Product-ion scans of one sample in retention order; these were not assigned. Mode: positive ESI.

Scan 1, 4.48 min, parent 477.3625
mz: [109.060, 125.129, 131.174, 228.843, 249.150, 250.177, 251.182, 272.122, 293.995, 309.188, 329.995, 349.195, 356.104, 433.167, 450.271, 475.262, 475.323, 475.367]
int: [19, 24, 30, 31, 25, 100, 78, 28, 33, 24, 33, 31, 24, 19, 26, 26, 21, 24]

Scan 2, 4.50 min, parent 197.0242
mz: [111.082, 156.961, 157.997, 160.860, 174.972, 175.979]
int: [42, 41, 34, 44, 100, 50]

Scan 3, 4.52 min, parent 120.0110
mz: [102.008, 120.008]
int: [100, 83]

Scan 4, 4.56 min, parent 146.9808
mz: [119.956, 123.960, 130.004, 133.956, 146.983]
int: [33, 100, 43, 32, 43]

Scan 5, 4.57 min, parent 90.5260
mz: [79.016, 79.093, 86.260, 88.022]
int: [58, 4, 22, 100]

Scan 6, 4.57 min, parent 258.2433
mz: [102.056, 104.075, 116.013, 178.994, 184.988, 214.164, 223.017, 223.186, 236.883, 240.234, 246.124, 258.241]
int: [23, 32, 10, 15, 22, 22, 20, 12, 8, 27, 25, 100]

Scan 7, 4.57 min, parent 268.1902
mz: [142.020, 154.089, 210.186, 221.961, 238.219, 248.783, 250.172, 265.000, 268.190]
int: [35, 45, 46, 34, 41, 31, 27, 9, 100]

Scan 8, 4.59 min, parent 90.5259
mz: [79.017, 88.023, 88.930, 89.025]
int: [100, 90, 18, 57]

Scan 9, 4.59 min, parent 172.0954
mz: [117.936, 126.974, 130.008, 132.005, 139.113, 142.018, 146.923, 148.018, 150.013, 156.093]
int: [28, 46, 100, 34, 35, 34, 34, 35, 51, 28]

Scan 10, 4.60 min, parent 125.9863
mz: [84.963, 115.041, 124.046, 125.983]
int: [61, 100, 93, 68]

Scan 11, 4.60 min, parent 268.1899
mz: [82.073, 85.097, 90.976, 97.105, 107.085, 157.111, 164.913, 177.128, 220.931, 220.964, 222.000, 224.097, 240.003, 243.920, 244.990, 250.180, 266.063, 266.219]
int: [59, 66, 69, 56, 77, 73, 44, 38, 100, 96, 84, 59, 89, 62, 66, 92, 75, 87]

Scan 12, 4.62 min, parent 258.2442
mz: [104.069, 167.140, 189.155, 209.009, 215.975, 216.947, 218.149, 219.031, 219.079, 223.106, 223.957, 240.099]
int: [100, 34, 93, 77, 66, 57, 48, 91, 54, 88, 57, 96]

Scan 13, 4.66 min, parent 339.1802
mz: [90.974, 157.126, 224.103, 225.143, 228.994, 238.241, 240.222, 242.908, 244.918, 250.924, 287.956, 299.903, 301.134, 308.901, 322.216, 337.107, 337.206, 339.179]
int: [17, 18, 33, 19, 16, 24, 18, 19, 28, 19, 26, 19, 19, 27, 17, 18, 19, 100]

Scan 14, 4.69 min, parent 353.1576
mz: [163.024, 216.932, 217.081, 234.870, 267.116, 268.874, 292.051, 351.287, 353.158]
int: [22, 19, 20, 16, 20, 20, 8, 16, 100]

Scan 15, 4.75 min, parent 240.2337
mz: [87.994, 113.059, 149.138, 161.995, 164.916, 181.084, 183.168, 186.870, 189.046, 191.121, 207.213, 210.143, 216.039, 218.146, 221.147, 226.183, 240.231]
int: [12, 15, 17, 8, 12, 9, 13, 14, 11, 17, 12, 12, 14, 11, 7, 9, 100]

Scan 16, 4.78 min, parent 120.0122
mz: [78.982, 101.950, 115.007, 120.009]
int: [21, 25, 25, 100]

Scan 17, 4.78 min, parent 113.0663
mz: [86.059, 87.060, 93.013, 93.115, 98.008, 101.050, 102.006, 104.027]
int: [100, 19, 43, 19, 27, 9, 14, 37]

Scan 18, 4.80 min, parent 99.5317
mz: [78.975, 79.019, 80.990, 88.022, 89.025, 91.024, 96.007, 97.026]
int: [28, 97, 87, 100, 82, 77, 48, 61]

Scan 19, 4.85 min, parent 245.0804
mz: [97.993, 125.105, 135.054, 143.025, 203.051, 221.147, 221.926, 226.174, 242.778, 245.083]
int: [26, 43, 31, 38, 35, 41, 34, 11, 15, 100]

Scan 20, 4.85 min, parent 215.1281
mz: [104.008, 105.059, 105.064, 106.055, 175.001, 183.126, 185.120, 193.104, 197.003, 205.003, 215.126]
int: [57, 79, 100, 25, 52, 70, 61, 39, 60, 90, 85]

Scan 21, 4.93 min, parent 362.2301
mz: [100.081, 164.941, 234.248, 235.062, 282.194, 294.242, 295.245, 299.827, 306.264, 343.222, 360.214]
int: [39, 5, 16, 25, 18, 81, 100, 13, 23, 41, 35]

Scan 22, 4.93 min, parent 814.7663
mz: [272.258, 273.261, 274.278, 283.060, 294.244, 301.176, 381.193, 387.032, 439.853, 454.060, 543.314, 543.506, 544.513, 680.269, 755.257, 776.436, 780.503, 812.780]
int: [100, 24, 10, 11, 15, 12, 12, 13, 12, 11, 10, 28, 20, 10, 10, 10, 11, 14]

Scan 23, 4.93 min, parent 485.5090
mz: [104.073, 147.102, 184.136, 214.254, 248.115, 272.258, 272.814, 273.269, 294.240, 295.236, 313.937, 371.888, 372.172, 376.046, 412.192, 464.850, 480.816, 483.251]
int: [10, 14, 14, 13, 16, 100, 12, 18, 24, 13, 13, 16, 10, 15, 14, 10, 14, 14]

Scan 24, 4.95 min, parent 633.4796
mz: [228.275, 294.238, 294.288, 295.234, 295.278, 298.837, 332.856, 344.882, 379.262, 409.898, 427.235, 441.226, 565.489, 566.090, 566.487, 595.238, 619.786, 630.852]
int: [13, 100, 15, 28, 13, 14, 12, 12, 13, 15, 14, 12, 89, 13, 25, 16, 13, 13]

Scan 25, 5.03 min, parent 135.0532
mz: [123.962, 135.053]
int: [21, 100]

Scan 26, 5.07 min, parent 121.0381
mz: [88.028, 104.008, 115.026, 121.040]
int: [10, 100, 47, 35]

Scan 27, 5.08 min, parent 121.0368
mz: [78.989, 84.963, 118.034, 121.037]
int: [58, 25, 42, 100]

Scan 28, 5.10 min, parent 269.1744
mz: [85.102, 86.057, 95.085, 101.940, 150.972, 171.088, 173.998, 177.131, 192.880, 205.080, 207.050, 212.042, 225.155, 231.046, 251.202, 251.240, 267.145, 269.175]
int: [7, 7, 8, 8, 8, 7, 7, 6, 7, 8, 8, 8, 5, 7, 8, 7, 8, 100]

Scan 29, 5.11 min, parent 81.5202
mz: [79.017]
int: [100]

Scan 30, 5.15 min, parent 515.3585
mz: [133.088, 224.014, 240.105, 258.178, 269.174, 270.175, 271.132, 271.168, 288.892, 296.257, 297.110, 352.287, 387.268, 406.964, 425.876, 470.744, 473.938, 501.501]
int: [17, 13, 10, 14, 100, 18, 14, 11, 13, 12, 10, 11, 10, 11, 14, 14, 11, 13]

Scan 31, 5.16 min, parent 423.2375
mz: [99.053, 109.104, 152.059, 190.954, 229.136, 251.125, 253.138, 257.134, 288.912, 297.107, 331.816, 337.232, 369.159, 375.341, 386.970, 387.228, 408.229, 423.233]
int: [44, 27, 26, 33, 25, 39, 22, 38, 22, 37, 40, 25, 28, 36, 43, 26, 39, 100]

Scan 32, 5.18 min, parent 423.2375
mz: [109.097, 133.966, 178.085, 179.114, 201.063, 232.926, 251.123, 313.163, 339.159, 345.274, 357.104, 365.199, 372.138, 397.836, 398.741, 401.191, 413.967, 423.234]
int: [27, 25, 23, 20, 36, 22, 24, 26, 27, 25, 26, 23, 22, 22, 33, 23, 28, 100]

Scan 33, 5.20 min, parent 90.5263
mz: [79.017, 79.389, 83.025, 88.024, 88.504, 90.523]
int: [93, 5, 5, 100, 12, 89]

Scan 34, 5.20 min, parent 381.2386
mz: [135.051, 147.938, 156.086, 160.989, 169.057, 177.139, 197.076, 215.041, 258.172, 269.170, 271.175, 280.166, 297.106, 322.917, 329.122, 361.239, 363.124, 379.263]
int: [26, 19, 23, 19, 22, 23, 19, 18, 34, 100, 24, 23, 19, 21, 26, 20, 25, 25]

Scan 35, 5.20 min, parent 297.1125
mz: [99.077, 123.120, 142.937, 149.138, 173.825, 221.106, 226.949, 254.044, 255.269, 259.958, 263.300, 264.907, 268.261, 276.930, 280.265, 282.271, 284.082, 297.111]
int: [56, 43, 33, 45, 5, 28, 43, 41, 33, 51, 29, 27, 30, 31, 41, 41, 45, 100]

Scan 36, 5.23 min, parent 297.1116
mz: [121.102, 142.937, 181.140, 203.948, 206.041, 222.905, 226.147, 226.216, 239.151, 239.782, 254.148, 257.263, 268.260, 268.310, 278.189, 279.228, 282.291, 297.111]
int: [23, 49, 27, 28, 32, 26, 25, 25, 23, 42, 32, 26, 100, 24, 34, 24, 28, 43]

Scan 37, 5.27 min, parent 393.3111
mz: [125.945, 126.053, 211.197, 251.899, 252.907, 268.261, 273.949, 290.237, 307.905, 313.694, 319.267, 335.310, 345.906, 360.011, 364.162, 370.264, 390.762, 391.207]
int: [45, 44, 36, 66, 33, 100, 47, 64, 32, 44, 42, 55, 48, 35, 65, 47, 42, 53]

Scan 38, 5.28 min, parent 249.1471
mz: [107.090, 135.050, 136.076, 169.050, 246.012, 249.144]
int: [28, 30, 11, 57, 35, 100]

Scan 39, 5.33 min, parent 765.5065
mz: [135.052, 212.140, 219.892, 248.865, 261.795, 277.234, 290.241, 336.282, 351.298, 352.301, 437.196, 450.237, 563.237, 564.843, 586.834, 624.996, 704.203, 704.319]
int: [25, 31, 34, 25, 31, 27, 44, 20, 100, 25, 78, 32, 22, 24, 22, 27, 26, 26]

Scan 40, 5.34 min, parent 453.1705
mz: [191.063, 214.006, 298.091, 303.149, 330.197, 340.291, 357.163, 363.950, 369.877, 370.872, 373.097, 375.911, 381.348, 409.277, 409.306, 419.329, 421.298, 423.203]
int: [89, 77, 55, 72, 79, 75, 75, 91, 100, 55, 66, 81, 70, 62, 64, 85, 70, 92]

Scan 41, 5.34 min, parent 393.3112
mz: [126.054, 137.019, 193.194, 234.906, 239.144, 246.155, 259.249, 268.260, 281.265, 290.240, 297.137, 298.005, 335.299, 336.303, 364.865, 384.680, 391.239, 393.313]
int: [99, 36, 37, 39, 31, 41, 37, 45, 29, 50, 34, 40, 70, 86, 51, 62, 30, 100]

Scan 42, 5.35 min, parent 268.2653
mz: [199.038, 208.164, 211.211, 227.084, 233.096, 236.075, 245.092, 253.049, 254.097, 255.103]
int: [46, 45, 23, 100, 31, 44, 34, 23, 55, 38]

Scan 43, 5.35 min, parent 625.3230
mz: [177.038, 183.104, 211.092, 213.195, 359.826, 423.182, 437.218, 479.256, 498.982, 502.057, 502.824, 511.126, 516.166, 558.823, 575.757, 582.751, 622.418, 625.320]
int: [26, 38, 39, 48, 26, 41, 37, 26, 33, 29, 32, 26, 35, 43, 35, 25, 30, 100]

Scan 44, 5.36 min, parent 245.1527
mz: [135.053, 152.830, 178.058, 184.950, 203.158, 205.142, 209.184, 210.157, 214.147, 215.146, 221.067, 222.053, 223.130, 223.163, 226.182, 226.214, 236.091, 245.152]
int: [44, 15, 20, 16, 17, 18, 16, 14, 47, 14, 17, 14, 17, 18, 14, 22, 47, 100]

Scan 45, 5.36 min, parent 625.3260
mz: [177.115, 227.126, 241.055, 249.157, 285.004, 310.234, 358.217, 381.189, 437.179, 437.220, 437.986, 438.227, 527.127, 557.118, 562.208, 587.355, 623.337, 625.319]
int: [36, 30, 30, 50, 28, 31, 37, 40, 43, 31, 37, 29, 34, 31, 28, 37, 36, 100]

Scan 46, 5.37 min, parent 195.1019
mz: [123.084, 134.971, 135.049, 149.060, 150.062, 152.950, 160.096, 167.069, 170.975, 171.043, 195.101]
int: [46, 25, 39, 24, 39, 49, 48, 100, 34, 23, 32]

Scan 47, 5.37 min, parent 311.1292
mz: [113.129, 127.131, 139.113, 142.934, 195.087, 198.043, 233.102, 244.090, 253.144, 261.020, 268.262, 270.095, 288.892, 294.906, 306.936, 309.140, 309.317, 311.126]
int: [21, 21, 28, 28, 20, 13, 15, 23, 16, 13, 42, 15, 17, 12, 15, 23, 19, 100]

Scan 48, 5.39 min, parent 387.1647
mz: [136.921, 154.933, 172.945, 190.951, 279.158, 282.174, 305.098, 323.116, 341.132, 342.136, 343.140, 352.350, 359.142, 361.136, 364.212, 366.184, 377.162, 382.161]
int: [76, 35, 40, 76, 33, 41, 74, 74, 100, 33, 50, 30, 33, 50, 33, 37, 37, 30]

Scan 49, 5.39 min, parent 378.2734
mz: [104.919, 109.104, 137.059, 142.937, 147.940, 154.937, 229.147, 266.209, 267.208, 273.169, 311.127, 312.139, 321.142, 324.863, 331.134, 362.188, 371.141, 376.289]
int: [13, 12, 15, 14, 14, 20, 17, 100, 22, 15, 22, 11, 16, 14, 16, 11, 12, 11]

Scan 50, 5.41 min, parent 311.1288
mz: [113.133, 128.110, 135.057, 142.868, 142.938, 160.947, 240.188, 243.076, 255.981, 267.200, 268.262, 278.946, 284.262, 292.194, 294.217, 307.351, 309.121, 311.126]
int: [9, 9, 7, 9, 28, 9, 10, 6, 9, 9, 22, 9, 8, 8, 7, 12, 9, 100]

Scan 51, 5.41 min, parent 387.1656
mz: [85.102, 101.076, 136.920, 154.932, 156.929, 172.947, 225.155, 305.117, 323.118, 331.891, 341.134, 350.307, 359.138, 360.147, 364.204, 365.146, 377.150, 382.155]
int: [20, 19, 39, 46, 19, 25, 24, 46, 31, 24, 100, 24, 48, 23, 22, 19, 26, 36]

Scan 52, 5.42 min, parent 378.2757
mz: [81.893, 130.010, 136.055, 142.932, 148.015, 191.009, 216.917, 227.969, 266.210, 266.247, 267.210, 277.142, 311.120, 312.132, 341.136, 353.129, 353.179, 360.139]
int: [10, 14, 9, 11, 12, 10, 9, 11, 100, 11, 20, 9, 16, 9, 8, 14, 10, 10]

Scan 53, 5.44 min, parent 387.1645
mz: [111.013, 136.922, 154.934, 172.939, 183.969, 190.953, 305.105, 307.114, 323.120, 326.145, 341.130, 342.134, 342.225, 343.126, 346.134, 364.147, 377.145, 382.155]
int: [13, 28, 10, 10, 11, 11, 12, 20, 42, 12, 100, 16, 11, 14, 11, 30, 11, 23]

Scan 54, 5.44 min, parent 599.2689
mz: [115.079, 117.091, 119.082, 133.083, 239.194, 303.150, 311.128, 312.133, 313.117, 329.137, 355.253, 356.285, 365.135, 370.165, 516.252, 568.186, 577.372, 599.265]
int: [20, 17, 18, 18, 19, 24, 100, 65, 26, 42, 17, 16, 23, 18, 18, 18, 21, 80]

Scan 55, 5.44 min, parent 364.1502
mz: [117.018, 136.919, 154.931, 172.945, 192.876, 193.845, 231.127, 244.168, 251.104, 266.200, 272.969, 290.327, 305.110, 321.146, 331.870, 341.127, 348.319, 361.136]
int: [34, 31, 36, 43, 35, 30, 31, 27, 35, 37, 38, 41, 32, 42, 29, 100, 46, 28]

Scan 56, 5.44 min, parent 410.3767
mz: [107.083, 121.968, 129.904, 170.155, 201.924, 217.956, 233.978, 292.255, 321.317, 338.341, 343.167, 348.328, 349.214, 355.081, 376.326, 393.344, 395.143, 410.371]
int: [15, 14, 14, 19, 15, 14, 15, 14, 14, 24, 16, 15, 14, 13, 19, 14, 15, 100]

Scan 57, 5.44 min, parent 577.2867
mz: [142.940, 144.929, 286.049, 303.056, 311.126, 312.125, 312.843, 336.126, 337.092, 338.109, 339.394, 361.133, 385.211, 391.164, 445.225, 558.330, 573.170, 575.281]
int: [14, 9, 9, 10, 100, 34, 10, 9, 11, 10, 9, 10, 11, 9, 10, 10, 10, 9]

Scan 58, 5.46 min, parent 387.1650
mz: [136.922, 154.933, 172.945, 190.957, 192.882, 204.964, 231.130, 308.852, 323.118, 336.312, 341.131, 342.137, 343.128, 346.139, 359.141, 361.148, 364.147, 383.153]
int: [17, 19, 35, 22, 26, 17, 18, 18, 20, 20, 100, 32, 31, 19, 86, 20, 30, 31]

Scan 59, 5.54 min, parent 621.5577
mz: [311.136, 322.270, 323.274, 324.275, 337.106, 621.552]
int: [4, 100, 15, 3, 6, 38]

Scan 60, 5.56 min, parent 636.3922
mz: [133.090, 155.095, 310.139, 321.113, 321.147, 321.252, 322.271, 323.272, 323.713, 324.255, 337.102, 363.938, 367.162, 381.888, 409.225, 443.057, 587.551, 595.266]
int: [5, 4, 5, 5, 5, 6, 100, 38, 5, 4, 15, 5, 7, 5, 5, 4, 4, 4]

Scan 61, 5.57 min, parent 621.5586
mz: [89.065, 139.097, 166.085, 225.095, 252.831, 300.899, 322.272, 323.273, 324.279, 336.147, 337.099, 337.123, 338.119, 338.163, 478.281, 578.280, 609.771, 621.556]
int: [4, 4, 4, 4, 3, 3, 100, 26, 7, 4, 6, 3, 4, 4, 4, 4, 5, 46]

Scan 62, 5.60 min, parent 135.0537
mz: [117.964, 135.054]
int: [24, 100]

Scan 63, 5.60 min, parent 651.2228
mz: [138.982, 175.135, 268.141, 302.168, 322.274, 323.270, 337.104, 338.075, 338.109, 338.167, 338.237, 339.113, 362.673, 410.377, 430.159, 581.082, 625.857, 649.502]
int: [6, 6, 5, 5, 13, 5, 100, 7, 23, 7, 6, 9, 5, 5, 5, 5, 5, 6]

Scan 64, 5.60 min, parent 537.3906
mz: [98.020, 113.059, 147.046, 208.873, 250.005, 280.188, 281.195, 282.154, 300.297, 303.049, 311.146, 314.167, 322.276, 429.301, 444.105, 452.252, 468.085, 476.227]
int: [14, 27, 14, 17, 18, 100, 26, 14, 20, 15, 19, 20, 21, 15, 14, 17, 17, 17]

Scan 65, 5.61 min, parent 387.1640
mz: [154.935, 161.143, 171.101, 223.133, 225.149, 228.131, 298.727, 302.171, 321.150, 322.279, 323.130, 337.089, 341.131, 365.142, 366.893, 371.256, 380.041, 385.163]
int: [45, 58, 46, 42, 42, 58, 46, 43, 37, 71, 100, 48, 76, 47, 40, 37, 43, 92]

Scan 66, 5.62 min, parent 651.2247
mz: [87.040, 233.148, 258.197, 316.165, 323.278, 337.107, 338.106, 339.114, 359.136, 367.171, 421.091, 438.070, 444.144, 459.161, 561.771, 617.300, 628.318, 649.335]
int: [18, 17, 17, 17, 16, 100, 30, 16, 23, 20, 16, 15, 21, 14, 15, 17, 18, 15]

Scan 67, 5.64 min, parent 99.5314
mz: [79.021, 87.525, 88.020, 90.528]
int: [91, 73, 62, 100]

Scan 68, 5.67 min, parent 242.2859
mz: [105.946, 199.122, 200.196, 203.218, 207.173, 225.090, 226.177, 242.288]
int: [9, 9, 14, 4, 14, 10, 8, 100]

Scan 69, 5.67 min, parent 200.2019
mz: [99.049, 101.056, 176.967, 176.986, 182.932, 197.012, 200.198]
int: [16, 18, 10, 12, 16, 14, 100]

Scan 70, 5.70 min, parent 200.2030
mz: [130.008, 135.944, 158.007, 160.958, 160.986, 176.972, 177.950, 179.162, 182.049, 188.085, 188.980, 200.201]
int: [39, 23, 27, 28, 30, 27, 31, 27, 15, 33, 21, 100]

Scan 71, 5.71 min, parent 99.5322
mz: [97.029]
int: [100]

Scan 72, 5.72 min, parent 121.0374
mz: [82.066, 91.052, 121.036]
int: [14, 31, 100]

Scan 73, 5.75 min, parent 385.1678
mz: [133.086, 136.922, 151.094, 214.177, 237.110, 273.153, 294.958, 296.199, 299.071, 303.220, 305.276, 325.269, 338.343, 365.227, 366.295, 383.309, 383.442, 385.162]
int: [25, 40, 23, 24, 27, 32, 20, 22, 22, 24, 54, 28, 23, 21, 19, 29, 22, 100]

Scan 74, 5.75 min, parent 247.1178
mz: [92.868, 97.064, 115.098, 134.821, 135.055, 136.050, 149.067, 166.976, 184.893, 208.954, 214.030, 236.152]
int: [52, 35, 41, 35, 100, 16, 27, 26, 25, 30, 36, 33]

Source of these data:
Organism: Homo sapiens
Mass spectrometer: maXis
Sample: material: hand skin swab; clinical group: healthy; extract: ethanol-water (1:1); method: C18 reverse phase, ESI positive, maXis
Study: Trace detection of skin molecules on objects Volunteers 1-11 MS/MS Data
Repository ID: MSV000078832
